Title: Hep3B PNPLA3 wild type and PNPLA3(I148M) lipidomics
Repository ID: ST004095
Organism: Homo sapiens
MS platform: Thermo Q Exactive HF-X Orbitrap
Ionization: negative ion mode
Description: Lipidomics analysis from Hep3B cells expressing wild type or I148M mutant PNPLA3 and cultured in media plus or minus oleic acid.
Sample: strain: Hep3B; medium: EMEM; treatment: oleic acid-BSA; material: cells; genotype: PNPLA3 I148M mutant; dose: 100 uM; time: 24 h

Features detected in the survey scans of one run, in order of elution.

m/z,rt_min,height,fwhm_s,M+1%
242.9433,12.18,1.9e5,32,-
846.5275,12.18,8.2e4,9,-
344.9790,12.18,7.6e4,23,-
816.5198,12.18,6.4e4,5,-
747.5227,12.18,5.4e4,12,-
934.6475,12.20,2.3e5,8,52
1122.7157,12.20,1.8e5,9,62
397.3685,12.20,6.7e4,5,-
212.9788,12.21,2.7e5,62,-
570.5103,12.21,1.5e5,6,37
795.6352,12.21,1.0e5,19,-
638.4983,12.21,9.1e4,7,-
495.4783,12.21,7.6e4,40,-
316.9477,12.21,5.4e4,13,-
523.5095,12.21,4.5e4,19,-
838.5562,12.23,2.0e5,11,48
805.6655,12.23,8.3e4,8,-
314.1123,12.23,4.1e4,5,-
244.9852,12.24,1.1e5,57,-
764.6051,12.24,5.5e4,14,-
242.9944,12.24,4.6e4,7,-
859.5895,12.26,9.8e4,24,76
880.5320,12.26,7.8e4,7,43
770.5752,12.26,7.1e4,15,-
903.5178,12.26,5.8e4,12,-
967.5536,12.26,5.6e4,5,-
896.4970,12.27,5.9e4,8,-
264.9343,12.27,4.9e4,15,-
964.4866,12.27,3.8e4,7,-
875.5662,12.29,9.6e4,8,-
300.0964,12.29,8.9e4,24,-
684.5573,12.29,5.0e4,6,51
212.9105,12.30,5.1e4,13,-
877.6436,12.30,4.5e4,11,-
226.9781,12.32,2.8e5,13,5
299.9190,12.32,1.5e5,15,9
329.0325,12.32,1.3e5,14,-
902.6062,12.32,1.2e5,6,42
384.9352,12.32,7.0e4,11,-
228.9054,12.32,6.1e4,10,-
236.9298,12.32,4.8e4,16,-
271.0160,12.33,1.1e5,13,-
786.5667,12.33,5.2e4,18,-
232.9863,12.33,5.2e4,13,-
378.9185,12.35,3.8e4,14,-
799.5501,12.36,3.1e5,7,61
249.9636,12.36,1.5e5,16,25
310.9310,12.36,7.1e4,22,-
248.9728,12.38,1.7e5,60,-
960.6619,12.38,7.1e4,8,58
690.5084,12.38,5.7e4,8,-
964.5522,12.38,4.9e4,5,-
1064.6566,12.38,4.0e4,8,-
212.9645,12.38,3.8e4,6,-
657.4751,12.38,3.7e4,14,-
755.5434,12.39,3.1e5,9,-
698.5133,12.39,8.9e4,10,45
737.6781,12.39,5.7e4,5,-
834.5746,12.39,4.6e4,5,-
806.6694,12.39,4.1e4,6,-
815.6044,12.41,2.2e5,19,-
226.9655,12.41,6.8e4,23,-
625.5164,12.41,5.2e4,6,-
484.9999,12.42,7.8e4,56,-
598.4975,12.42,6.9e4,7,-
486.9967,12.42,4.9e4,13,-
235.9257,12.44,3.4e5,63,-
812.5825,12.44,2.8e5,13,-
911.5723,12.44,1.7e5,5,-
249.9779,12.44,1.3e5,60,-
827.5652,12.44,9.6e4,5,-
905.5573,12.44,7.8e4,5,-
509.4939,12.44,6.7e4,15,-
1208.7724,12.44,4.1e4,4,-
914.5350,12.45,2.5e5,4,55
946.5809,12.45,1.4e5,4,-
1509.1565,12.47,3.6e5,4,81
801.6141,12.47,2.6e5,6,-
562.5198,12.47,2.2e5,6,-
908.5202,12.48,3.7e5,4,42
940.5506,12.48,2.3e5,8,-
206.9721,12.48,1.7e5,8,-
772.2685,12.50,2.0e5,3,-
784.9306,12.50,1.8e5,3,-
483.4411,12.50,1.3e5,4,-
918.5542,12.51,3.3e5,3,-
1607.1252,12.51,3.1e5,3,-
201.4000,12.55,3.1e5,13,-
302.8316,12.57,3.1e5,19,-
744.5227,12.60,2.9e5,12,-
838.6284,12.65,2.6e5,14,-
918.5549,12.65,2.6e5,6,-
822.5628,12.67,2.4e5,12,-
207.9041,12.70,2.3e5,13,-
649.5140,12.71,2.3e5,6,-
747.6174,12.71,2.2e5,9,-
831.1431,12.73,3.6e5,9,-
1684.1729,12.73,3.5e5,11,82
944.5731,12.73,3.1e5,10,-
839.5630,12.73,2.9e5,9,-
914.5535,12.73,2.5e5,10,-
831.1658,12.74,3.5e5,12,219
847.5831,12.75,3.5e5,12,-
1434.0536,12.80,3.3e5,6,98
722.1494,12.80,2.2e5,6,-
710.9661,12.80,1.8e5,5,-
281.2492,12.87,3.3e5,8,-
1597.1205,12.87,2.8e5,10,-
736.6411,12.88,3.6e5,4,-
748.5104,12.88,3.0e5,9,-
806.5398,12.88,2.2e5,5,-
1508.0674,12.90,3.6e5,5,114
582.5297,12.90,2.9e5,21,-
826.5010,12.91,2.9e5,8,-
731.6223,12.91,2.0e5,14,-
749.4852,12.93,3.6e5,8,-
737.6725,12.93,3.6e5,10,-
302.8283,12.93,2.1e5,15,-
878.5132,12.94,3.6e5,8,-
763.5317,12.94,2.8e5,8,-
820.5659,12.96,2.0e5,5,-
1578.1445,12.97,3.1e5,13,75
781.5622,12.97,1.7e5,5,-
1539.1064,12.97,1.3e5,4,-
483.4420,12.97,1.1e5,6,-
302.8331,12.99,1.5e5,10,-
453.4315,13.00,2.2e5,10,-
1576.1320,13.01,2.6e5,7,105
303.2328,13.01,2.1e5,8,-
788.5867,13.01,2.1e5,3,-
880.5244,13.03,3.7e5,11,73
761.3855,13.03,3.5e5,8,-
1580.1564,13.03,1.5e5,6,-
850.5008,13.04,3.5e5,8,49
913.5816,13.06,3.7e5,5,-
664.5148,13.06,2.3e5,5,64
1484.0689,13.07,2.3e5,9,94
1075.8861,13.07,1.6e5,7,-
964.4871,13.07,1.5e5,4,-
214.4903,13.09,2.6e5,4,-
857.5336,13.09,9.4e4,15,-
481.3323,13.10,1.8e5,23,-
652.5136,13.10,1.3e5,5,-
719.5329,13.10,1.3e5,5,-
757.6469,13.10,9.2e4,7,-
784.5116,13.12,1.7e5,9,53
1327.8107,13.12,1.4e5,5,78
922.5125,13.12,8.5e4,5,-
1592.1761,13.12,7.3e4,5,-
339.1999,13.13,1.2e5,7,-
1564.1499,13.13,1.1e5,6,-
922.5796,13.13,9.6e4,9,-
928.5298,13.13,7.6e4,3,-
828.5770,13.15,1.5e5,28,-
704.5221,13.15,1.3e5,15,-
906.6231,13.15,1.1e5,15,63
859.6198,13.15,1.1e5,11,-
804.6644,13.15,1.1e5,13,-
578.5159,13.15,7.6e4,4,-
280.9830,13.15,6.2e4,9,-
944.5732,13.15,6.1e4,13,-
843.5385,13.16,2.5e5,8,46
864.5755,13.16,2.0e5,14,-
830.6853,13.16,1.5e5,16,-
1590.1679,13.16,1.4e5,9,-
214.4942,13.16,1.3e5,11,-
846.5472,13.16,1.2e5,5,-
874.5703,13.16,1.2e5,22,-
838.5975,13.16,8.0e4,19,60
940.5504,13.18,1.5e5,29,-
1616.1822,13.18,1.1e5,14,79
830.6642,13.18,1.0e5,17,-
925.5979,13.18,8.7e4,15,-
827.5650,13.18,8.5e4,6,-
820.5630,13.18,7.3e4,14,-
583.5307,13.18,6.0e4,49,-
243.1599,13.18,4.1e4,21,-
934.5345,13.19,9.0e4,21,-
1034.5536,13.19,8.2e4,25,-
285.2072,13.19,3.7e4,3,-
775.5961,13.20,9.2e4,22,-
297.1622,13.20,6.5e4,19,-
875.5730,13.20,4.5e4,5,-
681.6165,13.20,3.8e4,4,-
966.5661,13.22,2.3e5,25,57
924.5950,13.22,1.7e5,46,-
214.4899,13.22,9.4e4,15,-
1570.1042,13.22,4.6e4,10,-
900.5846,13.23,1.6e5,17,-
816.5697,13.23,1.4e5,16,-
946.5011,13.23,1.2e5,8,55
748.5703,13.23,6.4e4,19,-
1017.8369,13.23,6.3e4,9,-
727.6006,13.23,5.2e4,13,-
248.9525,13.23,4.7e4,5,-
805.0067,13.23,3.9e4,13,-
863.5663,13.25,1.3e5,6,-
854.6456,13.25,9.6e4,13,-
1530.1362,13.25,9.3e4,15,-
751.5469,13.25,8.5e4,9,-
736.6771,13.25,7.4e4,8,-
961.5529,13.25,7.0e4,22,-
829.5801,13.25,6.2e4,9,-
455.4106,13.25,6.1e4,10,-
715.6130,13.25,5.8e4,33,-
1596.1161,13.25,5.8e4,11,93
528.4695,13.25,4.5e4,9,-
645.1509,13.25,4.0e4,17,-
878.5140,13.26,2.9e5,9,52
872.4979,13.26,2.0e5,9,56
856.5290,13.26,1.2e5,18,-
206.9722,13.26,1.1e5,159,-
1486.0843,13.26,1.1e5,5,100
1503.1177,13.26,1.0e5,9,41
940.4846,13.26,9.1e4,10,40
742.9222,13.26,7.9e4,5,-
742.1776,13.26,7.7e4,5,-
748.4735,13.26,7.1e4,7,-
826.5006,13.26,6.9e4,13,61
935.5394,13.26,6.7e4,19,-
242.1760,13.26,5.4e4,14,-
924.5077,13.26,5.3e4,7,-
1002.5205,13.26,5.2e4,20,-
1096.5227,13.26,4.8e4,14,-
1379.8418,13.28,2.3e5,8,75
1480.8892,13.28,2.2e5,6,96
812.5846,13.28,9.1e4,18,-
1028.5369,13.28,7.6e4,23,-
813.5498,13.28,6.2e4,11,-
1008.4737,13.28,5.3e4,9,-
212.9987,13.28,4.5e4,9,-
894.4885,13.28,3.9e4,7,-
816.6091,13.28,3.8e4,11,-
1192.7569,13.29,2.9e5,7,63
736.5848,13.29,6.9e4,63,-
666.5107,13.29,5.8e4,12,-
822.5646,13.29,5.1e4,18,-
1014.4883,13.29,4.9e4,8,-
868.6080,13.29,4.9e4,22,-
878.5895,13.29,4.1e4,24,-
581.1382,13.29,3.9e4,41,-
853.6442,13.31,1.5e5,20,-
811.5804,13.31,9.2e4,16,-
825.6343,13.31,5.6e4,20,-
848.5897,13.31,4.5e4,13,-
915.5985,13.32,2.2e5,6,-
207.0883,13.32,6.3e4,36,-
657.4749,13.32,4.8e4,6,-
841.5791,13.32,4.2e4,14,-
841.6274,13.32,3.8e4,14,-
869.5618,13.34,9.2e4,7,58
800.5615,13.34,8.3e4,11,-
901.5870,13.34,6.0e4,15,-
1029.5393,13.34,3.9e4,14,-
650.5169,13.35,7.1e4,20,-
842.5908,13.35,6.1e4,20,-
1025.5556,13.35,5.8e4,5,-
957.5693,13.37,2.0e5,6,54
622.5412,13.37,8.5e4,7,39
840.5757,13.37,7.3e4,12,-
629.4434,13.37,5.9e4,16,-
686.5737,13.37,5.5e4,7,-
860.5909,13.37,5.2e4,8,-
862.5975,13.38,1.8e5,16,53
690.5301,13.38,6.5e4,6,-
1269.7517,13.38,6.1e4,7,-
685.5061,13.38,4.1e4,8,-
426.4037,13.38,3.9e4,41,-
837.6140,13.38,3.8e4,7,-
1019.5385,13.38,3.7e4,4,-
649.5141,13.40,1.9e5,32,-
777.6373,13.40,1.5e5,11,53
829.5930,13.40,1.3e5,15,-
873.6706,13.40,7.6e4,11,49
271.0160,13.40,7.5e4,19,-
1035.5577,13.40,5.0e4,18,-
1008.5388,13.40,4.8e4,27,79
827.5921,13.41,1.6e5,8,-
842.5322,13.41,1.6e5,6,-
803.6283,13.41,8.5e4,18,-
910.5194,13.41,4.5e4,8,69
716.6175,13.41,3.7e4,9,-
822.5276,13.43,6.5e4,7,-
1218.7319,13.44,4.9e4,6,81
1353.8255,13.47,2.2e5,6,73
1454.8728,13.49,4.5e4,7,108
1166.7439,13.49,4.2e4,9,81
1030.7048,13.50,2.3e5,7,62
848.5431,13.50,4.4e4,12,58
904.6199,13.52,2.2e5,8,53
860.5596,13.52,7.7e4,7,63
723.4857,13.52,7.2e4,7,35
786.6107,13.52,4.4e4,7,48
951.6243,13.52,4.0e4,7,-
704.5239,13.54,2.1e5,9,41
655.4961,13.54,9.4e4,9,43
1078.7273,13.55,5.8e4,8,57
1192.7176,13.55,4.9e4,7,80
212.9788,13.57,2.9e5,281,-
877.5814,13.57,6.3e4,6,-
674.5132,13.58,1.3e5,8,39
1251.7931,13.58,8.0e4,5,76
1066.6720,13.59,2.0e5,8,72
510.4972,13.59,4.4e4,22,-
409.3111,13.59,4.0e4,21,-
915.5982,13.61,1.9e5,5,60
862.5577,13.61,1.3e5,7,42
930.5456,13.61,5.6e4,10,-
678.5305,13.61,5.0e4,6,-
313.2385,13.61,4.4e4,41,-
874.6089,13.63,2.3e5,8,49
824.5425,13.63,1.7e5,11,46
568.5311,13.63,1.4e5,7,37
610.5413,13.63,1.0e5,5,38
687.5213,13.63,1.0e5,6,63
483.4420,13.63,9.8e4,50,-
948.5500,13.63,4.8e4,25,-
212.9987,13.63,3.8e4,15,-
886.5807,13.64,3.3e5,21,-
860.4974,13.64,5.6e4,10,67
271.2280,13.64,5.2e4,23,-
992.5814,13.64,4.7e4,37,-
1528.1295,13.64,4.5e4,6,-
888.5850,13.64,4.3e4,8,-
1554.1456,13.64,4.1e4,11,88
798.5273,13.66,3.3e5,8,41
904.5304,13.66,2.7e5,9,62
841.6475,13.66,1.7e5,23,60
1464.8929,13.66,1.7e5,7,90
860.5468,13.66,1.4e5,7,63
866.5163,13.66,1.1e5,7,-
1244.7495,13.66,7.6e4,8,78
774.8048,13.66,5.6e4,9,-
762.3822,13.66,5.4e4,7,-
744.5964,13.66,4.2e4,17,-
784.5869,13.66,3.9e4,14,-
941.6117,13.66,3.8e4,6,-
898.5148,13.67,1.9e5,7,54
912.5957,13.67,1.2e5,18,55
882.5428,13.67,9.1e4,6,55
1538.1174,13.67,8.3e4,5,100
768.9504,13.67,7.1e4,8,50
852.5169,13.67,6.2e4,10,-
239.0922,13.67,5.1e4,47,-
892.5312,13.67,4.0e4,14,-
1500.1026,13.67,4.0e4,7,112
972.5184,13.68,1.4e5,7,48
966.5017,13.68,8.2e4,7,-
853.5264,13.68,6.6e4,7,-
1542.1465,13.68,5.3e4,9,107
1040.5049,13.68,4.9e4,9,-
269.2123,13.68,4.5e4,27,-
826.5159,13.68,4.0e4,8,-
954.5677,13.70,9.1e4,26,65
397.3686,13.70,6.6e4,24,-
950.6092,13.70,5.4e4,16,-
1034.4882,13.70,5.4e4,11,-
1004.6899,13.70,5.1e4,8,-
611.4894,13.70,4.7e4,17,-
867.5176,13.70,4.4e4,11,-
887.5832,13.72,1.8e5,21,-
344.9790,13.72,7.5e4,68,-
315.2539,13.72,4.1e4,23,-
299.2590,13.72,3.8e4,24,-
808.5724,13.73,4.8e4,13,-
241.9960,13.75,1.1e5,51,-
264.9343,13.75,7.2e4,55,-
713.5371,13.75,6.1e4,5,-
878.5993,13.75,4.7e4,16,-
1022.5531,13.75,4.5e4,26,-
556.5011,13.75,3.7e4,8,-
637.5054,13.76,2.2e5,5,45
236.1052,13.76,7.2e4,36,-
411.3843,13.76,6.3e4,49,-
555.4979,13.76,6.3e4,12,-
221.1544,13.76,6.2e4,24,-
988.6935,13.76,5.4e4,8,71
277.1445,13.76,4.2e4,18,-
285.2071,13.76,3.8e4,8,-
793.5800,13.77,2.6e5,11,-
681.5121,13.77,1.5e5,7,44
1367.8401,13.77,9.1e4,7,71
454.4348,13.77,7.7e4,78,-
1253.7557,13.77,5.6e4,6,57
680.5159,13.77,4.5e4,4,-
852.5744,13.77,4.1e4,5,-
297.2434,13.77,3.7e4,47,-
749.4999,13.79,9.8e4,7,-
888.5813,13.79,5.9e4,12,87
294.9524,13.79,5.6e4,11,-
496.4818,13.79,4.6e4,33,-
485.4198,13.79,3.9e4,26,-
903.5991,13.79,3.9e4,7,-
1261.8149,13.80,3.5e5,7,79
908.6393,13.82,2.8e5,25,65
1180.7583,13.82,7.6e4,7,69
886.5213,13.82,4.7e4,8,78
818.5357,13.83,1.1e5,5,52
1480.8894,13.85,6.4e4,7,72
891.6817,13.85,5.2e4,14,50
